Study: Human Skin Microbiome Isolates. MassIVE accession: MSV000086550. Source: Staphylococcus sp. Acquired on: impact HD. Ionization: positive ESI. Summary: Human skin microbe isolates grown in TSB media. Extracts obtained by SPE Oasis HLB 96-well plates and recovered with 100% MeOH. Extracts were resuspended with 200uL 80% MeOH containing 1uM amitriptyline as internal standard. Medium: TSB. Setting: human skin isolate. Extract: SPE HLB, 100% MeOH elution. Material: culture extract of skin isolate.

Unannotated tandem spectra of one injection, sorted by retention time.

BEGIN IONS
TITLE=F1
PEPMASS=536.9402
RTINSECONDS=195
70.0359 27
84.0534 18
120.0573 15
129.0798 32
136.0532 19
166.0668 10
169.1142 31
181.0787 8
197.1117 13
217.1176 15
226.1403 25
240.1200 12
245.1143 12
263.1259 100
264.1292 19
326.1614 12
371.1689 7
389.1780 16
END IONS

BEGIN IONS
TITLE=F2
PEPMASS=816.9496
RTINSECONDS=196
120.0575 6
175.1001 9
183.1303 14
230.0980 7
263.1266 8
266.1006 25
351.1945 100
352.1974 22
379.1901 59
380.1931 16
450.2666 27
451.2690 9
464.7499 7
478.2618 59
479.2649 21
530.3381 9
591.3490 10
816.9496 98
END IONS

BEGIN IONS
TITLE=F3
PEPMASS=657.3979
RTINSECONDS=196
70.0359 6
120.0568 4
126.0323 3
129.0788 3
136.0533 4
169.1140 4
171.1302 9
173.1092 3
183.1303 3
195.0952 4
197.1109 7
199.1270 17
201.1056 4
263.1263 59
264.1290 9
360.1836 100
361.1871 30
459.2572 3
END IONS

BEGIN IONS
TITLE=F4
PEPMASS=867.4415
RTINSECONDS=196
70.0354 7
101.0454 9
120.0571 8
136.0538 8
155.0608 8
171.0578 9
230.0989 39
244.1147 6
263.1255 9
297.1086 12
298.1107 12
343.1881 12
426.1725 100
427.1745 30
497.2458 16
525.2421 64
526.2468 20
638.3279 12
END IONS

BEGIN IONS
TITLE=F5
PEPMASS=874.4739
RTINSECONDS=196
70.0358 12
86.0697 14
120.0575 14
136.0535 11
171.0571 18
189.0697 13
244.1167 11
263.1265 26
266.1020 17
341.1729 11
351.1941 62
352.1977 16
379.1901 48
450.2662 25
478.2604 49
479.2645 14
591.3478 10
874.4716 100
END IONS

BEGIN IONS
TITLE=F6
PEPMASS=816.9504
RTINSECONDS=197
70.0361 16
86.0695 16
120.0565 16
183.1302 16
230.0983 23
263.1265 21
266.1017 27
341.1726 12
351.1940 100
352.1994 19
360.1816 19
361.1843 17
379.1904 64
380.1931 17
450.2649 29
478.2619 49
479.2656 17
816.9485 78
END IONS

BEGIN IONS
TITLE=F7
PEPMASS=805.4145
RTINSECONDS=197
120.0566 16
129.0796 16
136.0545 11
166.0666 14
169.1145 9
171.0572 9
189.0705 9
209.0761 9
226.1396 13
227.0866 10
263.1266 100
264.1294 15
326.1597 9
341.1713 12
360.1845 44
389.1806 12
452.2807 11
805.4150 46
END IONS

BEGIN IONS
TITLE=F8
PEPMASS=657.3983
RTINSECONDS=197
70.0360 10
116.0465 19
120.0572 9
129.0792 12
136.0538 8
169.1142 11
171.1293 9
183.1306 5
197.1113 9
199.1265 14
217.1180 13
226.1392 20
227.0876 20
263.1261 56
264.1295 12
326.1624 7
360.1834 100
361.1858 25
END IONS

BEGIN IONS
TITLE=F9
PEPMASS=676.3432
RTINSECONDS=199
70.0359 11
104.0275 8
120.0572 11
166.0666 11
169.1144 4
181.0790 6
201.0890 6
209.0762 7
217.1180 9
226.1401 15
229.0857 7
245.1146 7
263.1262 100
264.1295 18
326.1611 6
376.1612 14
389.2112 6
676.3428 9
END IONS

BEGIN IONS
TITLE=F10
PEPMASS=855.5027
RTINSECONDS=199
169.1143 3
197.1114 7
199.0913 4
263.1265 17
296.1859 7
298.1656 17
360.1836 100
361.1868 24
369.2414 7
395.2573 4
397.2380 35
398.2408 8
459.2560 6
468.3138 7
478.2978 6
496.3095 36
497.3123 11
855.5012 16
END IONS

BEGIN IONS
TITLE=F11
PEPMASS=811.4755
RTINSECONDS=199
155.0613 8
169.1143 6
197.1119 6
226.1396 5
254.1368 14
263.1259 26
325.2136 13
351.1948 5
353.2100 22
354.2126 5
360.1836 100
361.1864 24
407.2584 4
424.2861 14
452.2810 19
453.2841 5
459.2549 4
811.4750 6
END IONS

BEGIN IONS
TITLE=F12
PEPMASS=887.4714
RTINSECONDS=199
120.0572 5
155.0612 7
183.1309 9
211.1282 6
233.1137 7
252.1209 6
261.1112 9
337.2150 33
338.2173 7
365.2107 45
366.2136 10
480.2781 50
481.2807 15
627.3499 9
744.4085 6
772.4045 12
773.4099 7
887.4716 100
END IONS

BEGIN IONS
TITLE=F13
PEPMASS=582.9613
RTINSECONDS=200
70.0358 17
84.0530 7
110.0468 20
120.0572 8
129.0796 20
136.0534 10
166.0675 9
169.1144 21
197.1113 10
209.0764 7
217.1184 8
226.1398 20
263.1262 100
264.1293 17
266.1480 11
326.1614 12
395.1960 7
526.2416 9
END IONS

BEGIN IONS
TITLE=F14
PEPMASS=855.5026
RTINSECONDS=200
169.1140 4
197.1116 7
199.0905 6
263.1264 23
296.1859 8
298.1655 20
360.1836 100
361.1867 23
369.2419 7
395.2590 5
397.2380 37
398.2405 8
459.2541 5
468.3139 7
478.2977 6
496.3093 31
497.3120 10
855.5018 13
END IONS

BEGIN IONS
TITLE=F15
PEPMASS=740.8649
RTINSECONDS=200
70.0356 6
166.0666 10
167.0630 5
185.0744 8
217.1175 21
226.1400 15
233.0808 14
245.1142 12
261.0771 8
263.1260 100
264.1297 17
326.1612 5
351.1938 5
610.8187 8
611.3208 8
633.3394 5
714.3830 12
715.3893 5
END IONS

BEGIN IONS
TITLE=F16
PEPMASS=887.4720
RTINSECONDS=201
120.0571 6
155.0606 8
183.1313 8
211.1282 7
233.1137 8
252.1201 8
261.1100 10
337.2142 37
338.2170 8
365.2102 52
366.2133 11
480.2780 56
481.2811 15
627.3494 11
744.4094 7
772.4045 14
773.4094 7
887.4708 100
END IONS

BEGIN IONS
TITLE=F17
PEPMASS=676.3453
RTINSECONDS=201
70.0357 11
120.0573 16
166.0664 11
181.0792 8
189.0694 30
205.0796 8
217.1181 10
226.1396 15
245.1134 8
263.1261 100
264.1286 17
273.1472 11
347.1991 10
375.1955 23
376.1614 15
460.2866 27
461.2910 9
488.2829 22
END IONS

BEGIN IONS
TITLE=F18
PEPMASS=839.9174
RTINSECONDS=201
120.0574 13
166.0670 13
209.0757 15
226.1040 27
244.1146 28
263.1259 93
264.1293 18
323.1605 13
326.1606 11
341.1726 100
342.1751 19
434.1978 32
531.2518 11
644.3393 15
817.9216 25
818.4220 29
818.9241 16
839.9164 34
END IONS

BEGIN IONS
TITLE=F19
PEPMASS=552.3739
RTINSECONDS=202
70.0359 11
86.0692 7
183.1312 40
184.1344 6
211.1280 49
212.1310 7
229.1398 100
230.1429 15
306.2072 4
324.2182 10
342.2292 5
439.2857 3
552.3734 9
END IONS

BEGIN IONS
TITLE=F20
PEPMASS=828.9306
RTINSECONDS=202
226.1036 16
244.1151 25
323.1614 7
341.1729 100
342.1759 19
395.2226 7
406.2022 6
434.1981 21
435.2006 5
436.2513 7
488.2462 5
526.2673 11
531.2534 8
616.3446 6
644.3399 10
645.3422 10
673.3390 21
674.3419 10
END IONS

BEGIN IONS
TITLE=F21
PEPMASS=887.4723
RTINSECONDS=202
183.1317 8
211.1278 8
217.1176 8
229.1399 14
245.1143 10
252.1207 9
261.1110 12
337.2141 38
365.2101 52
366.2138 13
383.2217 41
384.2249 9
480.2775 57
481.2810 16
627.3501 23
628.3522 8
772.4042 14
887.4706 100
END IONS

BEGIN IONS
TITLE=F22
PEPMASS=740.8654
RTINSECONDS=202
70.0359 10
120.0566 9
166.0673 8
183.1307 10
185.0738 14
217.1171 23
226.1398 15
233.0810 18
245.1144 14
263.1263 100
264.1295 19
266.1013 16
351.1946 54
352.1962 11
379.1899 31
450.2658 14
478.2626 23
714.3817 14
END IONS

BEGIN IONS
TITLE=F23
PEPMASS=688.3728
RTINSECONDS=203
70.0361 13
86.0686 9
116.0466 25
120.0576 10
155.0612 11
169.1141 100
170.1176 15
197.1110 22
263.1255 16
338.1258 63
339.1275 14
409.2016 49
410.2059 14
437.1976 72
438.2032 16
550.2836 14
568.3333 14
573.3109 11
END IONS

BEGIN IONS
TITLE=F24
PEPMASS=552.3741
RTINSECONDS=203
70.0360 12
86.0693 7
183.1312 42
184.1342 6
211.1281 50
212.1313 8
229.1398 100
230.1430 14
306.2070 4
324.2178 9
342.2294 5
439.2861 3
552.3734 7
END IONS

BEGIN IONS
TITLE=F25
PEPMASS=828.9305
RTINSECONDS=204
226.1037 16
244.1153 26
245.1165 5
323.1618 6
341.1732 100
342.1758 21
395.2221 5
406.2022 7
434.1987 19
436.2504 7
488.2458 6
526.2661 11
531.2532 8
616.3456 5
644.3401 11
645.3447 9
673.3386 23
674.3422 9
END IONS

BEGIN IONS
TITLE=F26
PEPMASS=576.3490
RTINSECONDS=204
70.0357 23
86.0693 40
155.0609 17
183.1307 34
211.1282 25
231.1552 52
342.1943 16
390.7227 44
391.2245 21
404.7203 100
405.2218 52
405.7224 18
410.2439 13
447.2660 31
447.7661 18
461.2648 42
461.7664 20
574.3551 56
END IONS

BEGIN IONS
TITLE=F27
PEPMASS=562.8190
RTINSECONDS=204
70.0359 25
120.0565 32
171.1298 73
199.0905 24
199.1271 53
209.0752 16
217.1181 20
227.0874 41
229.1046 15
245.1003 100
263.1263 18
342.1724 45
344.1728 38
427.2660 17
455.2604 56
456.2647 17
472.2874 23
555.3278 19
END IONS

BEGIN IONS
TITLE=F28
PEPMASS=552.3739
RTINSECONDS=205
70.0359 15
86.0691 8
183.1309 47
184.1344 5
211.1280 51
212.1311 8
229.1399 100
230.1426 16
244.1156 3
306.2084 4
324.2185 8
342.2299 4
552.3738 7
END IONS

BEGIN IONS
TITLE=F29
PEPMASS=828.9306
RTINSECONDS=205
115.0622 5
226.1038 15
244.1154 24
323.1623 6
341.1730 100
342.1756 21
395.2219 6
406.2024 7
434.1978 20
436.2506 6
488.2469 5
526.2675 13
531.2533 7
616.3464 7
644.3400 11
645.3432 10
673.3394 23
674.3419 10
END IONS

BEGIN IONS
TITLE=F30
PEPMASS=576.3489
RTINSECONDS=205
70.0359 25
86.0690 39
120.0573 15
155.0612 22
183.1315 39
211.1283 24
231.1550 64
263.1269 16
342.1938 23
390.7224 49
391.2244 23
404.7205 100
405.2209 54
447.2673 23
447.7673 14
461.2657 27
461.7623 15
574.3566 25
END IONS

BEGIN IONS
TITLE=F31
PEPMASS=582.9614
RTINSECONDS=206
70.0357 21
110.0465 26
120.0566 12
129.0796 18
136.0534 12
166.0670 12
169.1146 25
197.1110 12
209.0775 8
217.1176 15
226.1401 22
245.1141 12
263.1262 100
264.1298 18
266.1481 14
326.1611 12
395.1936 8
526.2430 10
END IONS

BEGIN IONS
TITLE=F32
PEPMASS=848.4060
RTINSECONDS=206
115.0621 6
209.0766 6
226.1036 8
244.1155 5
263.1267 8
341.1729 22
342.1759 5
434.1994 6
526.2280 4
590.2829 4
663.8146 9
664.3144 7
677.8129 8
678.3176 6
783.8734 5
839.3997 6
839.8893 5
848.4055 100
END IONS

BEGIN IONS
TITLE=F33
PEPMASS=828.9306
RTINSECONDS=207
115.0624 5
226.1034 20
244.1154 27
245.1164 6
323.1620 6
341.1730 100
342.1753 22
395.2213 8
406.2022 8
434.1984 22
436.2507 7
488.2468 5
526.2671 11
531.2558 7
644.3406 10
645.3432 10
673.3381 22
674.3419 10
END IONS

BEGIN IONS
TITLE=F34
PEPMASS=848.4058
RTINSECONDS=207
115.0622 6
120.0582 8
189.0692 5
209.0760 8
226.1036 10
244.1154 6
263.1265 8
341.1736 18
434.1977 7
631.3049 5
663.8170 10
664.3191 9
677.8162 8
678.3146 7
783.8735 5
839.3944 6
839.8948 5
848.4053 100
END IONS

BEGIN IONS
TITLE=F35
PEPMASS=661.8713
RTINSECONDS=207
70.0357 8
86.0687 8
120.0571 7
183.1309 6
199.0913 5
245.0991 100
246.1022 15
263.1261 10
298.1655 10
342.1718 8
355.1534 5
360.1839 13
397.2376 17
455.2615 11
496.3091 19
497.3113 6
583.3220 20
584.3255 10
END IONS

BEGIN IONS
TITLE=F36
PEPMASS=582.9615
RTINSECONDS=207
70.0360 14
110.0465 13
120.0578 6
129.0800 13
166.0669 6
169.1133 11
183.1313 15
197.1108 7
211.1276 24
217.1175 8
226.1400 11
245.1140 6
263.1260 100
264.1291 15
266.1470 6
324.2181 7
326.1614 6
526.2418 6
END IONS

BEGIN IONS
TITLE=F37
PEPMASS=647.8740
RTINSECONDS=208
70.0358 10
120.0574 8
136.0530 5
155.0621 6
169.1144 6
183.1311 10
197.1112 6
211.1283 10
229.1388 4
263.1263 59
264.1306 11
312.1808 6
360.1834 100
361.1862 32
440.2427 8
523.2869 7
541.2955 15
542.2957 5
END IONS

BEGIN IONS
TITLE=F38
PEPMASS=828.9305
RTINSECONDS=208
115.0624 6
226.1034 20
244.1153 30
245.1171 7
323.1627 7
341.1732 100
342.1752 20
395.2212 8
406.2029 7
434.1988 20
435.1997 6
526.2665 12
531.2541 8
616.3453 6
644.3402 9
645.3434 10
673.3408 21
674.3395 9
END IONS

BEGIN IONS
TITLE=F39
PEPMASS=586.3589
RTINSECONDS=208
70.0360 15
86.0690 6
110.0468 11
120.0575 5
129.0798 8
169.1148 7
183.1308 30
211.1279 41
212.1302 6
217.1177 5
226.1398 7
245.1143 5
263.1261 100
264.1292 21
306.2069 5
324.2183 8
376.2141 5
586.3575 8
END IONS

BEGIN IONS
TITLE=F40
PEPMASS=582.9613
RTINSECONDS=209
70.0359 8
86.0687 5
110.0462 9
129.0791 8
169.1148 8
183.1311 16
197.1112 5
211.1276 30
226.1402 9
263.1259 100
264.1290 14
266.1484 5
324.2184 8
376.2140 5
499.7383 9
500.2401 6
580.2570 9
580.7597 6
END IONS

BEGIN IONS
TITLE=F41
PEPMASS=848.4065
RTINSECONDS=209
70.0356 14
115.0616 8
120.0573 11
136.0535 10
155.0617 8
181.0784 9
189.0691 10
226.1035 14
227.0891 9
229.1390 10
235.0921 8
244.1158 9
263.1264 25
341.1730 19
360.1839 26
663.8151 18
677.8134 12
848.4056 100
END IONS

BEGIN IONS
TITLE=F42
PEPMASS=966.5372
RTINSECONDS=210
169.1145 3
263.1261 17
360.1837 100
361.1868 24
362.1891 3
381.2066 6
409.2024 17
410.2052 4
459.2558 3
480.2780 5
508.2735 20
509.2768 6
607.3441 8
608.3477 3
END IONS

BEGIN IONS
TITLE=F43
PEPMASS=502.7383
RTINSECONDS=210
120.0572 71
287.1273 14
323.1574 11
358.6593 22
371.6687 11
380.6748 15
396.6974 19
407.1887 57
407.6889 25
420.1963 18
420.6998 11
429.2016 95
429.7041 47
430.2048 12
474.1983 11
480.7250 20
481.2270 13
502.7376 100
END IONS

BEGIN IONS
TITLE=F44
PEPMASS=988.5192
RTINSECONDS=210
169.1138 1
189.0693 2
263.1254 5
360.1838 31
361.1863 9
362.1877 1
381.2058 2
409.2010 3
508.2744 5
509.2768 2
607.3469 2
841.4457 2
842.4500 1
944.4916 2
960.4557 10
961.4602 6
962.4619 2
988.5178 100
END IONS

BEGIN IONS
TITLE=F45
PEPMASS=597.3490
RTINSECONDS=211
86.0696 47
101.0455 31
116.0468 74
120.0572 25
197.1124 27
226.1027 48
227.0883 56
242.1358 25
296.1870 26
297.1735 26
298.1669 51
342.1713 47
397.2377 84
455.2632 44
496.3090 100
497.3120 31
583.3231 36
593.3657 29
END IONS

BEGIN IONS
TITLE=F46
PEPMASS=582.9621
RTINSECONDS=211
70.0360 16
110.0461 17
120.0570 9
129.0793 14
136.0533 6
166.0670 8
169.1141 14
183.1315 7
197.1117 9
211.1278 12
217.1180 7
226.1401 15
245.1126 7
263.1264 100
264.1289 17
266.1479 8
326.1613 8
526.2430 6
END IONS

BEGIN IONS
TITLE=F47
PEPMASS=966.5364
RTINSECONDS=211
169.1146 3
263.1263 17
360.1836 100
361.1870 23
362.1898 3
381.2062 6
409.2026 16
410.2065 4
459.2550 3
480.2772 5
508.2735 20
509.2769 6
607.3439 8
608.3452 3
END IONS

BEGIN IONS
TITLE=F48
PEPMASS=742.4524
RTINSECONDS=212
127.0636 22
155.0610 50
183.1311 76
211.1279 100
217.1177 16
231.1555 35
284.1272 28
302.1395 23
324.2188 42
371.2012 16
399.1964 26
441.3019 91
442.3049 26
484.2885 28
512.2827 29
597.3742 18
625.3699 29
742.4515 35
END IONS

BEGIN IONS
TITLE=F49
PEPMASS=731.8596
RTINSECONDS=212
70.0358 7
120.0570 4
129.0792 4
166.0665 10
209.0760 6
217.1176 16
226.1398 23
245.1133 4
263.1260 100
264.1292 17
326.1609 5
340.1241 8
389.2101 4
459.2030 5
489.2323 4
585.3392 4
714.3835 15
715.3858 7
END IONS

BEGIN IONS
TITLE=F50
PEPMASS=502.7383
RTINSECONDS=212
70.0360 38
120.0573 79
167.0617 67
183.1306 25
263.1265 22
266.1002 42
302.1386 66
351.1934 48
358.6602 23
379.1912 25
396.6937 20
407.1886 55
407.6887 25
420.1984 34
420.6980 19
429.2012 100
429.7030 45
502.7383 93
END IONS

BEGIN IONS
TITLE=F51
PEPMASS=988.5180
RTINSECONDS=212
86.0702 3
120.0571 5
127.0635 4
136.0523 3
155.0600 3
171.0579 4
189.0696 8
199.0900 3
207.0970 3
226.1019 3
244.1155 3
263.1256 8
360.1850 18
361.1884 4
508.2750 2
841.4449 4
960.4548 2
988.5174 100
END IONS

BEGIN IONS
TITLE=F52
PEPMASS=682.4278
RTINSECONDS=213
70.0359 23
86.0691 62
183.1309 47
185.1467 88
211.1281 58
213.1438 49
229.1396 52
231.1556 100
324.2191 25
404.7227 24
441.3013 39
461.2641 32
462.2710 25
510.8002 77
511.3009 52
511.8030 21
567.3439 43
567.8458 35
END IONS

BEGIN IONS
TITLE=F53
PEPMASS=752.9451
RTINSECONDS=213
211.1281 3
263.1262 33
264.1301 5
360.1837 100
361.1868 25
362.1889 4
638.3508 4
751.4385 5
END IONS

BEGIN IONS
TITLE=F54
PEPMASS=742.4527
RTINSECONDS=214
70.0356 28
120.0569 29
155.0612 60
169.1151 41
183.1309 85
189.0699 69
211.1275 100
217.1179 23
229.1397 42
231.1552 25
263.1255 25
284.1259 26
324.2192 36
399.1952 24
409.2021 26
441.3022 66
512.2837 29
742.4512 30
END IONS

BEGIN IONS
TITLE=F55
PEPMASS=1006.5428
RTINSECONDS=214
183.1310 7
266.1002 12
302.1389 67
303.1411 11
351.1947 59
352.1979 13
360.1826 9
379.1904 60
380.1940 12
416.1861 29
417.1887 8
450.2667 28
451.2690 8
478.2626 100
479.2648 25
591.3496 30
592.3528 8
705.3927 13
END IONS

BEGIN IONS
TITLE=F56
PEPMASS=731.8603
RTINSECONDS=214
70.0362 25
86.0701 19
166.0668 16
169.1144 70
197.1109 47
226.1405 21
245.1004 27
263.1259 100
264.1282 16
310.1288 18
360.1843 16
381.2070 22
409.2026 34
508.2751 26
559.3253 18
600.3127 17
615.8716 15
622.0270 31
END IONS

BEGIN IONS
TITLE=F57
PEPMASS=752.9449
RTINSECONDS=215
211.1282 3
263.1263 36
264.1299 6
360.1837 100
361.1866 25
362.1890 3
638.3517 4
751.4375 5
END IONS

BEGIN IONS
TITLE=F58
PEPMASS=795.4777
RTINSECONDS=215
86.0692 34
183.1312 29
199.0907 28
211.1280 42
227.0874 24
231.1552 78
280.1539 45
308.1502 23
326.1618 31
393.2423 34
421.2387 26
439.2494 29
441.3016 52
478.2615 23
496.2733 22
566.3163 24
680.3946 23
795.4777 100
END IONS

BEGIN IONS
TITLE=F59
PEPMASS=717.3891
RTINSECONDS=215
169.1146 23
189.0686 8
197.1111 8
245.0994 100
246.1029 13
310.1295 19
342.1733 13
381.2055 28
409.2021 60
410.2056 14
455.2601 17
472.2882 7
480.2761 14
508.2733 45
509.2760 14
583.3224 55
584.3262 21
607.3437 15
END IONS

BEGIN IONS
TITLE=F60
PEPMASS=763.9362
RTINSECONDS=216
70.0355 5
86.0693 5
126.0316 5
183.1312 23
211.1285 22
263.1264 28
264.1292 5
308.1859 5
360.1838 100
361.1866 23
382.1666 5
658.8646 4
659.3680 4
707.3925 46
707.8943 38
708.3950 19
708.8965 5
763.9349 22
END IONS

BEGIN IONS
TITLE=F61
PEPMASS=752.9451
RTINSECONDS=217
263.1263 32
264.1297 5
360.1833 100
361.1866 25
362.1888 4
459.2565 3
638.3513 4
751.4377 5
END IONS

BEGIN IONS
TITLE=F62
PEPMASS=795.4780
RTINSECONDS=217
86.0692 48
169.1142 29
183.1312 51
199.0907 42
209.0758 29
211.1283 64
227.0871 38
231.1557 100
280.1542 55
324.2180 27
326.1624 46
393.2416 51
421.2376 34
439.2491 36
441.3017 62
478.2616 34
566.3171 27
795.4785 99
END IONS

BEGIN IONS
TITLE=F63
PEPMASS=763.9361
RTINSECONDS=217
70.0359 8
86.0695 6
126.0314 4
183.1311 22
195.0949 4
211.1280 23
263.1264 27
264.1290 5
308.1863 5
360.1835 100
361.1872 25
382.1665 6
658.8666 4
707.3923 44
707.8936 42
708.3959 19
708.8972 7
763.9359 23
END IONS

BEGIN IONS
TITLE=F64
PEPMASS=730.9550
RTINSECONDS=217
70.0357 15
86.0683 24
169.1142 100
183.1329 15
197.1116 93
211.1276 24
231.1549 24
263.1267 24
310.2018 23
360.1833 20
377.0097 15
559.3286 28
559.8304 21
615.8686 29
616.3718 23
622.0278 40
672.9142 16
730.9521 41
END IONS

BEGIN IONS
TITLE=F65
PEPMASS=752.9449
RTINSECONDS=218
211.1278 3
263.1265 38
264.1301 6
360.1837 100
361.1869 25
362.1892 3
638.3520 4
751.4376 5
END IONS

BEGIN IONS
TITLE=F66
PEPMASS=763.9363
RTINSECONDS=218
70.0358 11
86.0692 6
126.0312 5
183.1313 27
189.0682 6
211.1280 22
263.1268 26
264.1299 5
308.1881 5
360.1834 100
361.1875 23
362.1895 4
382.1681 6
707.3936 42
707.8937 38
708.3948 21
708.8965 8
763.9346 20
END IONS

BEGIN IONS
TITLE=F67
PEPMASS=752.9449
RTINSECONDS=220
263.1261 36
264.1289 6
360.1834 100
361.1864 24
362.1878 4
638.3507 4
751.4371 5
END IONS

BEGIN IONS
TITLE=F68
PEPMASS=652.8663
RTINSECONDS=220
116.0464 48
169.1142 57
197.1112 26
226.1033 24
227.0884 29
245.1021 28
310.1292 36
342.1720 48
381.2061 58
409.2019 100
410.2038 24
455.2614 54
480.2773 22
508.2734 56
509.2742 21
583.3212 62
584.3271 23
607.3441 24
END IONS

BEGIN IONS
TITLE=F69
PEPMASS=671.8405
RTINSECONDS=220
70.0354 27
86.0687 21
120.0571 27
183.1318 49
211.1293 30
229.1386 22
536.2803 41
536.7786 30
600.3102 25
600.8060 21
601.3073 26
614.3120 20
614.8061 31
623.3132 98
623.8130 62
624.3145 21
632.9976 21
671.8378 100
END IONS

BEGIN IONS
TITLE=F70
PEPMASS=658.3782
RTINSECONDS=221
70.0363 15
86.0687 13
120.0571 17
169.1134 11
183.1305 10
211.1280 12
217.1198 8
245.0993 100
246.1025 12
263.1261 11
342.1722 22
427.2643 14
455.2601 21
456.2644 9
472.2867 8
486.2677 12
583.3212 29
584.3243 15
END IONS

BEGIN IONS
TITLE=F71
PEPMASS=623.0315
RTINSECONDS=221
269.9250 5
289.9319 8
329.9487 5
331.9445 15
351.9518 9
353.9485 6
373.9570 5
393.9641 27
413.9714 16
415.9669 15
455.9830 20
457.9789 7
475.9899 24
477.9858 40
540.0042 100
541.0064 11
558.0156 35
623.0320 88
END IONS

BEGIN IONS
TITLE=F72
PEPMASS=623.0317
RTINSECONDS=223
269.9243 5
287.9357 6
289.9317 8
290.9156 5
331.9449 15
351.9517 10
353.9479 5
393.9635 27
413.9708 16
415.9668 15
455.9826 22
457.9793 7
475.9906 25
477.9853 38
540.0040 100
541.0072 10
558.0153 34
623.0314 88
END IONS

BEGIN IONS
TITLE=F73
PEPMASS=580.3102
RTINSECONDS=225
70.0360 42
84.0168 17
86.0691 77
118.0624 36
167.0623 26
169.1142 100
195.0593 25
197.1112 32
213.0709 24
231.1560 48
241.0669 19
263.1262 29
338.1257 26
424.2069 40
433.8724 17
478.2284 16
500.2820 28
END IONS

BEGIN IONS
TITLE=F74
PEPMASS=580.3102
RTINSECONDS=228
70.0359 40
72.0514 16
86.0695 41
110.0469 35
118.0625 18
120.0570 19
129.0792 38
136.0543 15
169.1146 61
195.0591 12
197.1103 32
217.1183 14
226.1408 27
231.1539 21
263.1259 100
264.1298 27
266.1500 24
424.2060 21
END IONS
